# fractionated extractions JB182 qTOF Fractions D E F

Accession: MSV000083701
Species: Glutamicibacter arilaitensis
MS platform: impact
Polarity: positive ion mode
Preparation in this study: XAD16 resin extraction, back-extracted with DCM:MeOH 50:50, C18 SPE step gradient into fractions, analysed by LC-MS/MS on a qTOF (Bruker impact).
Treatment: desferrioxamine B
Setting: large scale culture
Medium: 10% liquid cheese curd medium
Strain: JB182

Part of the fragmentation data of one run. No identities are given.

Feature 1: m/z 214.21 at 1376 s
201.05   89,
202.19   100,
202.63   25

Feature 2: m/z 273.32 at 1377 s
209.12   23,
212.22   13,
215.16   38,
217.14   14,
227.11   58,
228.93   60,
235.07   16,
238.98   26,
243.95   18,
253.14   86,
254.14   38,
255.05   100,
256.21   37,
273.04   33

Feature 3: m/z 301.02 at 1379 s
200.92   11,
203.06   9,
204.09   27,
231.16   21,
240.27   100,
241.42   14,
246.12   8,
255.00   21,
257.14   8,
263.12   16,
281.19   59,
282.31   7,
283.08   16,
298.82   9

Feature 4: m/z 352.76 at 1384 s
203.05   23,
216.22   9,
226.13   13,
294.06   9,
317.36   12,
329.82   55,
330.33   17,
330.76   12,
331.48   9,
332.03   17,
335.35   100,
335.67   18,
336.27   17,
338.03   24

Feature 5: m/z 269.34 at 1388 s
201.33   10,
203.22   12,
209.04   16,
215.02   13,
225.26   8,
231.05   18,
233.15   17,
234.08   10,
237.05   100,
249.24   12,
251.12   14,
254.04   11,
257.26   10,
269.43   13

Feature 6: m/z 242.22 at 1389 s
200.04   6,
201.06   22,
205.03   53,
212.28   9,
219.82   6,
220.92   7,
221.92   13,
223.08   100,
224.06   22,
225.08   17,
225.93   13,
227.10   3,
229.20   77,
230.95   6

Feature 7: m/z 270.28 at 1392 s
209.01   52,
213.12   13,
215.15   16,
217.27   18,
219.31   45,
221.98   9,
225.13   26,
237.05   100,
237.94   16,
241.26   9,
250.19   9,
251.10   41,
252.01   11,
257.08   46

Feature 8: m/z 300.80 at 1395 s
203.08   17,
204.26   33,
240.12   100,
242.09   25,
253.16   28,
256.05   23,
257.10   35,
263.20   21,
281.07   84,
282.01   51,
283.12   55,
285.13   20,
299.30   70,
300.95   24

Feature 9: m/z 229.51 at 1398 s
201.05   3,
201.92   20,
209.00   100,
209.84   19,
211.19   52,
211.97   5,
227.04   8

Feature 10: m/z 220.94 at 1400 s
201.17   78,
203.00   100,
203.94   14,
205.03   17

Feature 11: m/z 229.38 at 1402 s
201.16   4,
202.10   1,
209.09   58,
210.15   8,
211.06   17,
212.22   25,
219.15   14,
229.16   100

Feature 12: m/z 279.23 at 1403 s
200.36   4,
200.94   16,
201.97   16,
204.42   4,
219.01   100,
220.03   3,
220.98   7,
222.96   4,
241.07   13,
242.25   8,
245.86   7,
259.11   13,
260.06   8,
261.13   9

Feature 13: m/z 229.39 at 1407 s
201.19   37,
209.13   33,
209.86   40,
211.16   71,
212.09   20,
213.17   6,
227.70   5,
229.10   100

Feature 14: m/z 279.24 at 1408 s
201.00   10,
202.97   4,
206.97   2,
216.06   3,
217.04   7,
219.00   100,
220.02   17,
221.00   7,
236.99   3,
241.18   3,
243.13   3,
258.37   6,
259.20   10,
261.05   10

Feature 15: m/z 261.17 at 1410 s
200.92   33,
214.95   41,
220.25   31,
223.14   12,
232.22   11,
239.84   12,
241.15   100,
242.14   98,
243.05   32,
243.94   10,
247.02   16,
256.87   11,
259.12   28,
260.94   9

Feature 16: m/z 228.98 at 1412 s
201.02   8,
209.21   100,
210.00   44,
211.00   97,
212.20   14,
212.97   21,
215.56   9,
215.99   2,
229.13   89

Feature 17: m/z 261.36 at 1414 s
200.04   44,
201.07   17,
203.20   79,
213.12   18,
217.10   5,
222.12   14,
225.08   25,
228.43   14,
232.20   4,
241.05   100,
241.44   34,
242.12   28,
243.21   87,
243.95   5

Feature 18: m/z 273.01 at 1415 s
211.24   8,
215.05   29,
226.05   8,
235.24   6,
238.08   27,
239.00   5,
240.29   44,
242.02   33,
253.24   58,
254.26   12,
255.12   100,
255.88   11,
257.34   8,
272.72   9

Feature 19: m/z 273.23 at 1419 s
203.17   49,
212.20   50,
213.10   28,
216.90   14,
218.53   43,
219.05   30,
229.22   38,
239.08   31,
240.31   63,
243.02   18,
254.13   93,
255.05   100,
257.06   29,
262.95   56

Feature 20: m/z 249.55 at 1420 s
203.18   8,
206.02   5,
212.14   4,
213.19   19,
214.13   2,
217.82   13,
221.24   2,
222.06   3,
229.16   11,
231.08   100,
231.33   6,
232.16   3,
233.12   6,
238.96   15

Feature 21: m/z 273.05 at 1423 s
211.09   35,
214.92   9,
217.06   28,
229.18   13,
235.26   11,
240.07   15,
243.04   32,
252.92   13,
254.05   18,
255.11   100,
257.05   14,
258.92   12,
271.34   8,
272.98   31

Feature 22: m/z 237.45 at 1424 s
201.04   8,
209.06   100,
217.15   33,
218.09   23,
219.11   24,
221.12   3

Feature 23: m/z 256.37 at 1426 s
201.11   33,
207.97   22,
211.21   23,
213.04   13,
214.29   15,
214.99   28,
218.20   18,
219.19   51,
226.36   18,
229.16   12,
236.18   25,
237.11   100,
238.14   21,
254.22   16

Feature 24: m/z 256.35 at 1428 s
200.44   22,
201.18   13,
208.06   12,
209.18   12,
212.17   24,
214.19   36,
219.16   12,
226.06   10,
227.12   30,
235.08   19,
236.33   21,
237.10   100,
238.16   17,
238.78   25

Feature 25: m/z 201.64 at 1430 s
201.10   100

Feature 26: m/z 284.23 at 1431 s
213.00   40,
219.00   8,
223.15   10,
228.98   7,
229.44   6,
239.12   36,
240.18   43,
241.14   7,
245.91   11,
254.12   22,
256.04   18,
264.14   7,
265.14   100,
266.31   6

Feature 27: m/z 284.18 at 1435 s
207.87   16,
210.82   22,
215.04   10,
224.85   8,
236.79   19,
238.94   12,
240.10   10,
247.24   100,
248.14   37,
255.23   17,
264.37   15,
265.13   88,
266.42   14,
268.32   25

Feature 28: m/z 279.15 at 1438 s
201.04   44,
203.86   5,
218.98   100,
219.43   3,
221.00   6,
221.36   3,
235.11   7,
236.83   4,
241.10   6,
244.14   8,
249.17   3,
257.08   12,
259.16   8,
261.15   21

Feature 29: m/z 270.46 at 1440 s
208.32   43,
209.08   80,
211.02   16,
212.18   19,
217.86   13,
227.11   53,
233.20   10,
236.98   100,
237.86   26,
245.32   12,
249.99   20,
251.11   13,
252.02   12,
253.08   17

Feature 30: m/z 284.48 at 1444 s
209.95   33,
210.83   28,
224.46   32,
225.06   31,
240.10   28,
241.22   45,
243.15   33,
247.08   73,
248.03   35,
264.15   76,
265.29   100,
266.20   21,
282.85   32,
284.15   40

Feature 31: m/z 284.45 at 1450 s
213.36   41,
225.05   15,
225.93   24,
240.20   92,
241.26   30,
243.17   27,
247.15   37,
253.16   31,
263.55   18,
264.04   18,
265.18   100,
266.12   95,
267.24   43,
272.22   15

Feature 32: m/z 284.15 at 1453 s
201.00   47,
227.86   22,
231.93   21,
237.16   19,
238.12   12,
239.11   20,
239.41   15,
240.11   49,
242.26   32,
245.97   24,
247.17   87,
264.02   15,
265.19   100,
267.16   13

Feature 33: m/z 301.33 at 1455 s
200.22   14,
201.99   21,
204.10   31,
205.22   9,
211.17   9,
238.88   14,
240.23   100,
241.14   18,
254.99   10,
281.17   21,
282.10   24,
283.12   63,
299.22   14,
301.01   12

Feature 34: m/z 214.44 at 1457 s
201.12   100,
202.00   10

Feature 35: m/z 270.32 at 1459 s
209.10   17,
211.14   5,
214.10   4,
215.12   3,
219.23   3,
224.02   4,
227.22   7,
231.02   3,
237.02   100,
238.17   3,
250.22   9,
251.10   44,
252.22   15,
253.15   13

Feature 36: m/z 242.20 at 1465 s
200.93   12,
204.14   11,
205.13   60,
207.92   25,
215.23   44,
220.96   51,
223.05   100,
224.17   40,
225.07   36,
226.02   14,
226.94   6,
229.90   3

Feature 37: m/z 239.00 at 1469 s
200.89   16,
203.05   2,
207.17   3,
208.05   4,
209.04   100,
219.10   97,
220.04   46,
221.01   31,
222.12   5,
229.35   2

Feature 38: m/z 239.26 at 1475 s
201.19   48,
203.06   12,
206.30   1,
208.96   63,
209.40   5,
210.00   16,
210.93   20,
219.17   48,
220.05   34,
221.12   100,
222.32   5,
223.03   24,
229.10   1

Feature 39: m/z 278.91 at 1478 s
201.05   5,
208.13   3,
218.99   100,
221.04   18,
223.12   9,
234.97   5,
238.16   8,
240.82   10,
243.15   5,
258.12   3,
259.18   21,
260.23   11,
261.10   9,
274.12   3

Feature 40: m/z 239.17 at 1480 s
201.05   3,
209.03   45,
209.96   2,
219.13   39,
220.30   9,
221.15   100,
222.22   8,
223.32   2,
223.86   2,
229.24   2

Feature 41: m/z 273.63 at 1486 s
200.84   15,
212.10   17,
215.12   6,
216.05   4,
217.84   5,
240.22   9,
244.17   31,
245.12   29,
254.01   14,
255.14   100,
256.13   48,
257.15   44,
258.12   9,
273.92   8

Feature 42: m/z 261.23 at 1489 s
201.04   8,
203.07   100,
204.12   25,
205.92   15,
212.85   27,
215.09   66,
231.14   4,
241.09   54,
242.02   18,
242.91   60,
244.02   6,
245.40   15,
249.12   12,
261.00   3

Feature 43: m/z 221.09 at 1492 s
200.94   7,
201.66   20,
203.12   100,
204.01   20,
208.94   13

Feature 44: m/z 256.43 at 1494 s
200.04   7,
201.29   7,
209.22   7,
212.36   16,
213.07   7,
219.12   41,
220.08   20,
226.08   11,
229.22   22,
237.14   100,
238.12   11,
238.96   11,
241.00   12,
254.12   37

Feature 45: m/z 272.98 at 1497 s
203.16   81,
210.14   27,
215.15   23,
217.12   28,
225.04   41,
226.96   25,
239.12   31,
240.96   26,
250.82   100,
253.10   85,
254.35   31,
255.08   61,
255.58   28,
257.22   24

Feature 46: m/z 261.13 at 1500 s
201.13   59,
204.04   7,
241.07   100,
241.54   31,
242.27   45,
243.12   38,
244.65   24,
247.06   38,
248.70   5,
257.42   22

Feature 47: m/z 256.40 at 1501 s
211.23   8,
214.95   3,
215.93   13,
219.08   35,
220.04   3,
226.15   13,
229.02   4,
235.02   2,
235.95   14,
237.09   100,
237.50   9,
238.17   4,
240.06   6,
240.92   2

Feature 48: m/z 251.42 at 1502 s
205.04   6,
205.84   1,
207.04   14,
209.02   2,
213.21   11,
222.98   2,
223.93   8,
231.23   16,
232.03   100,
232.38   12,
233.10   30,
233.81   5,
237.06   1

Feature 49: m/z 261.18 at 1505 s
200.92   8,
202.12   8,
203.03   8,
203.92   7,
205.13   16,
214.94   21,
216.95   18,
218.06   12,
224.12   8,
230.12   51,
235.86   27,
240.95   100,
243.17   16,
244.09   56

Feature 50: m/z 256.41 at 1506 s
201.14   10,
219.09   54,
221.15   10,
221.94   2,
225.12   4,
234.22   12,
234.94   9,
236.32   6,
237.15   100,
238.14   18,
238.95   5,
242.82   6

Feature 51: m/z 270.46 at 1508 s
208.99   59,
210.12   10,
211.01   19,
215.22   14,
223.05   13,
224.94   18,
235.23   9,
237.04   100,
238.10   9,
240.11   20,
242.33   14,
251.04   28,
252.93   17,
257.14   9

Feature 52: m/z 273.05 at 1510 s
202.06   18,
209.05   12,
212.95   19,
219.12   10,
229.23   29,
230.16   5,
238.12   11,
240.20   15,
253.28   100,
253.98   26,
254.38   5,
255.25   59,
257.12   12,
272.90   19

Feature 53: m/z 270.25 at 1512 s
200.78   5,
205.12   6,
209.06   24,
224.12   17,
233.33   7,
234.36   6,
236.94   100,
238.00   21,
240.04   43,
250.13   13,
251.17   9,
252.11   15,
252.98   36,
270.56   9

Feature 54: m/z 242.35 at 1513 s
201.03   51,
203.85   14,
209.22   24,
211.95   45,
213.32   100,
214.14   21,
215.10   4,
221.95   79,
223.05   91,
224.99   51,
225.94   8,
229.35   11,
239.70   9,
240.77   17

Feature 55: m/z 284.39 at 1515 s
203.12   11,
209.16   30,
213.26   16,
231.12   9,
235.85   8,
246.28   8,
247.14   74,
248.33   14,
250.02   6,
254.35   7,
264.04   29,
265.19   100,
266.24   18,
267.05   21

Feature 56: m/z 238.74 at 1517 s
202.14   2,
203.03   19,
209.05   100,
210.14   27,
210.91   2,
219.12   74,
220.07   41,
221.14   21,
222.06   2

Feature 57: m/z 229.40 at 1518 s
209.13   75,
210.06   21,
211.29   60,
212.17   100,
213.01   12,
226.82   72

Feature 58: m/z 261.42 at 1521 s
200.20   6,
202.97   29,
213.93   39,
215.14   54,
226.15   18,
234.00   4,
239.80   3,
241.32   100,
242.06   24,
243.08   44,
243.97   14,
261.02   25

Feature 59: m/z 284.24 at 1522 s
200.95   9,
205.13   3,
218.03   6,
219.25   3,
221.12   8,
226.05   14,
227.13   3,
228.75   2,
237.09   7,
240.14   5,
247.14   60,
248.20   22,
265.20   100,
265.96   10

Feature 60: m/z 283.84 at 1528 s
200.93   13,
219.08   13,
220.22   7,
238.15   10,
240.32   6,
247.20   72,
247.59   25,
248.22   40,
250.45   7,
263.27   8,
264.18   19,
265.22   100,
266.09   6,
268.05   6

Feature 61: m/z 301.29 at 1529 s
202.08   12,
204.01   16,
207.12   7,
217.12   8,
230.21   29,
240.15   100,
241.02   14,
243.22   23,
266.12   9,
268.18   9,
281.08   37,
281.83   13,
283.25   9,
299.05   10

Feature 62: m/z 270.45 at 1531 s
208.06   5,
209.04   12,
210.23   13,
215.08   8,
217.16   6,
219.25   9,
223.12   5,
226.95   9,
237.01   100,
238.15   14,
241.32   6,
243.09   6,
251.04   12,
252.08   5

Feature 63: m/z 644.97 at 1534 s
343.82   5,
384.04   35,
626.29   100,
626.74   22,
627.28   4

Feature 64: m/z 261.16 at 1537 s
201.02   13,
207.25   42,
213.07   40,
214.89   20,
230.06   8,
240.23   17,
241.13   100,
242.07   28,
243.08   59,
243.95   11,
250.90   5

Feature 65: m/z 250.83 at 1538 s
203.15   4,
204.90   5,
209.25   4,
213.16   8,
215.02   2,
218.22   7,
221.06   15,
223.12   3,
224.15   5,
231.15   48,
232.07   17,
232.34   5,
233.11   100,
234.03   7

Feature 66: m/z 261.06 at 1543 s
200.04   6,
206.94   10,
213.03   17,
215.06   5,
217.05   26,
218.15   7,
219.14   25,
231.02   7,
240.26   23,
241.03   46,
242.18   25,
242.94   100,
244.26   3,
245.05   4

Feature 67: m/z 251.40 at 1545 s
202.94   11,
210.02   6,
211.14   6,
215.02   7,
219.20   36,
222.06   40,
223.02   6,
224.10   24,
225.02   5,
228.92   4,
231.11   53,
232.16   50,
233.07   100,
233.30   11

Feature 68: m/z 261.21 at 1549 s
201.30   3,
202.94   23,
214.05   5,
215.05   14,
217.23   4,
218.15   9,
219.85   36,
231.02   4,
238.16   19,
241.15   62,
242.04   19,
243.04   100,
244.05   4,
259.07   6

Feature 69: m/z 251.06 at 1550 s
203.08   61,
205.02   7,
207.23   9,
208.94   4,
213.04   3,
215.25   17,
221.06   4,
224.03   22,
231.16   76,
232.08   18,
233.10   100,
233.43   7,
234.13   67,
251.03   10

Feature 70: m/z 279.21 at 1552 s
200.94   13,
201.87   12,
203.10   12,
205.01   7,
207.04   8,
218.98   100,
221.12   15,
222.18   7,
235.08   5,
240.52   8,
247.12   8,
258.04   8,
259.31   7,
261.17   32

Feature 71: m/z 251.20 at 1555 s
203.03   6,
205.14   12,
205.89   5,
207.08   11,
213.15   22,
214.05   11,
215.05   31,
217.95   2,
218.89   4,
223.18   11,
231.16   97,
233.10   100,
234.06   15,
235.22   7

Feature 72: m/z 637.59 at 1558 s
336.95   3,
525.18   46,
526.08   18,
527.05   3,
581.21   100,
582.29   41,
619.93   6

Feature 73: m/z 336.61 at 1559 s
205.09   6,
207.11   9,
226.10   6,
235.00   7,
238.18   7,
240.16   9,
252.23   15,
263.01   6,
265.98   8,
301.25   63,
316.07   6,
319.29   100,
320.30   13,
321.41   7

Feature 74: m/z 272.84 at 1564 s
201.96   74,
204.92   30,
210.97   21,
213.17   37,
215.21   70,
228.95   32,
235.15   12,
237.12   17,
240.10   72,
241.14   23,
251.96   21,
255.16   100,
256.23   57,
257.22   68

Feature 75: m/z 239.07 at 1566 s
201.04   3,
202.22   6,
203.22   4,
205.15   5,
209.07   100,
210.22   7,
211.12   18,
219.15   32,
220.12   23,
220.79   11,
221.23   8,
224.95   2,
239.15   3

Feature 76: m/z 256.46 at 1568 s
200.97   9,
208.12   2,
210.32   20,
212.22   4,
213.03   16,
214.32   9,
219.24   18,
220.03   24,
221.62   5,
226.96   18,
236.46   7,
237.13   100,
238.25   31,
239.32   12

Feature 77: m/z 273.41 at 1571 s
203.27   45,
212.25   27,
213.12   14,
214.90   4,
216.96   11,
227.05   23,
240.32   15,
241.13   42,
242.02   15,
253.14   34,
254.35   14,
255.10   100,
256.32   22,
271.04   4

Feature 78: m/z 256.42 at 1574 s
208.96   17,
213.16   8,
214.05   9,
215.10   3,
219.06   37,
221.11   22,
224.96   13,
226.14   2,
227.05   5,
237.07   100,
238.33   24,
238.95   12,
240.02   14

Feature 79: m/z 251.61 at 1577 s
205.02   12,
213.12   4,
215.14   5,
216.22   10,
218.02   17,
223.91   7,
231.22   5,
232.08   34,
233.12   100,
234.01   11,
234.41   4,
235.05   11,
235.83   13,
237.24   7

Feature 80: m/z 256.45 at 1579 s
200.27   15,
202.85   1,
211.02   3,
212.23   12,
219.11   31,
219.42   7,
220.26   11,
221.10   9,
227.97   12,
236.00   2,
237.15   100,
238.14   2,
239.01   16,
239.35   11

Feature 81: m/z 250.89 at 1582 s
202.78   4,
205.21   18,
208.34   14,
214.07   7,
215.06   7,
219.07   6,
223.23   5,
223.99   7,
231.17   100,
232.10   20,
233.11   41,
234.02   4,
235.22   3,
240.92   4

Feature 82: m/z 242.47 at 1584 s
201.11   15,
206.32   36,
214.20   4,
222.14   55,
223.03   100,
224.16   19,
225.09   54,
225.93   56,
228.83   8

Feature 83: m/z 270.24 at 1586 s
208.95   25,
211.13   15,
212.98   15,
215.17   17,
228.89   16,
233.15   15,
235.11   27,
237.05   100,
238.04   16,
240.14   14,
243.26   9,
251.10   12,
252.18   23,
253.18   13

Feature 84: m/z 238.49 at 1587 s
201.10   6,
203.41   7,
207.02   4,
209.06   100,
209.86   4,
215.66   5,
218.15   16,
219.07   50,
220.12   11,
221.05   35,
224.87   5

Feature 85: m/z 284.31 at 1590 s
205.08   6,
213.06   8,
215.34   6,
224.92   6,
227.07   11,
237.04   7,
240.27   15,
247.12   37,
248.30   20,
248.98   21,
264.19   6,
265.11   100,
267.11   26,
268.99   7

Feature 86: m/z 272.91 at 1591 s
201.02   7,
202.24   9,
206.96   25,
216.95   4,
218.12   8,
227.04   4,
229.94   5,
236.14   11,
240.20   3,
244.26   14,
253.21   100,
255.11   40,
256.14   17,
271.25   42

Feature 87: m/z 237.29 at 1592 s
201.11   30,
206.33   16,
207.12   27,
209.07   100,
210.06   3,
217.03   48,
218.06   12,
219.05   82,
220.18   20,
220.51   3,
221.00   5

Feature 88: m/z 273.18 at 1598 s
202.08   40,
206.16   43,
211.13   31,
215.24   74,
218.21   23,
228.54   22,
232.02   22,
240.18   58,
240.97   39,
253.29   100,
254.06   60,
254.93   68,
256.01   67,
271.09   39

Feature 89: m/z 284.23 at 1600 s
201.01   11,
201.95   10,
205.15   8,
213.10   20,
225.92   7,
237.13   8,
240.21   51,
242.29   9,
246.00   9,
247.27   74,
248.10   7,
249.16   8,
264.15   19,
265.17   100

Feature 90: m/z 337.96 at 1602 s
203.17   10,
205.04   5,
207.05   5,
219.17   8,
223.08   7,
247.12   12,
289.59   5,
301.32   4,
303.28   60,
304.25   9,
319.31   15,
320.26   5,
321.31   100,
322.22   4

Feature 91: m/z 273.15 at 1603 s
201.00   5,
204.11   58,
207.17   31,
215.02   81,
216.16   22,
217.21   23,
228.96   21,
240.20   23,
243.13   53,
244.02   6,
245.14   10,
252.94   6,
254.34   38,
255.08   100
